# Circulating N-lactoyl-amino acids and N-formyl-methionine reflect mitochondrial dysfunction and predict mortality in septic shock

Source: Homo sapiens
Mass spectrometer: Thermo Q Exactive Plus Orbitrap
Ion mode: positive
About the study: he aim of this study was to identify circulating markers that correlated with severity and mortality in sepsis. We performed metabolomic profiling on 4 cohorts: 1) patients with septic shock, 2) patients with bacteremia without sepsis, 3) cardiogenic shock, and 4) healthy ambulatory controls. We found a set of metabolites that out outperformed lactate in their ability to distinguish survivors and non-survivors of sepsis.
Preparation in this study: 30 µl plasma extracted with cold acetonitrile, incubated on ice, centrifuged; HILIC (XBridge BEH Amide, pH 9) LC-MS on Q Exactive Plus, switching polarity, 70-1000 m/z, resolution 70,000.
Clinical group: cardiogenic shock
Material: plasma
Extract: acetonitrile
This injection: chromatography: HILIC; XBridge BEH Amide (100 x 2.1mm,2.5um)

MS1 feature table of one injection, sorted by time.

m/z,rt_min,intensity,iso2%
116.070,2.26,4.3e5,-
125.000,2.26,2.5e5,-
597.286,2.26,2.1e5,-
299.117,2.26,1.6e5,-
658.286,2.26,1.3e5,-
863.353,2.26,1.3e5,-
442.352,2.26,4.6e4,-
124.334,2.26,4.5e4,-
341.251,2.26,4.0e4,-
575.319,2.26,3.2e4,-
84.081,2.26,3.1e4,-
235.119,2.26,3.0e4,-
526.292,2.28,6.0e5,-
439.190,2.28,5.7e5,-
130.159,2.28,4.5e5,-
328.248,2.28,3.6e5,-
508.340,2.28,2.5e5,-
86.096,2.28,2.3e5,-
528.309,2.28,2.0e5,-
478.327,2.28,2.0e5,-
124.083,2.28,1.5e5,-
582.422,2.28,1.4e5,-
330.263,2.28,1.4e5,-
438.297,2.28,8.3e4,-
230.175,2.28,8.1e4,-
122.071,2.28,6.0e4,-
418.322,2.28,4.6e4,-
117.066,2.28,4.0e4,-
71.072,2.28,3.3e4,-
179.063,2.28,3.2e4,-
142.123,2.28,2.9e4,-
480.309,2.30,7.6e5,-
508.376,2.30,5.8e5,-
130.086,2.30,4.0e5,-
169.097,2.30,3.2e5,-
580.409,2.30,2.0e5,-
177.066,2.30,1.9e5,-
510.393,2.30,1.8e5,-
497.373,2.30,1.3e5,-
212.164,2.30,1.1e5,-
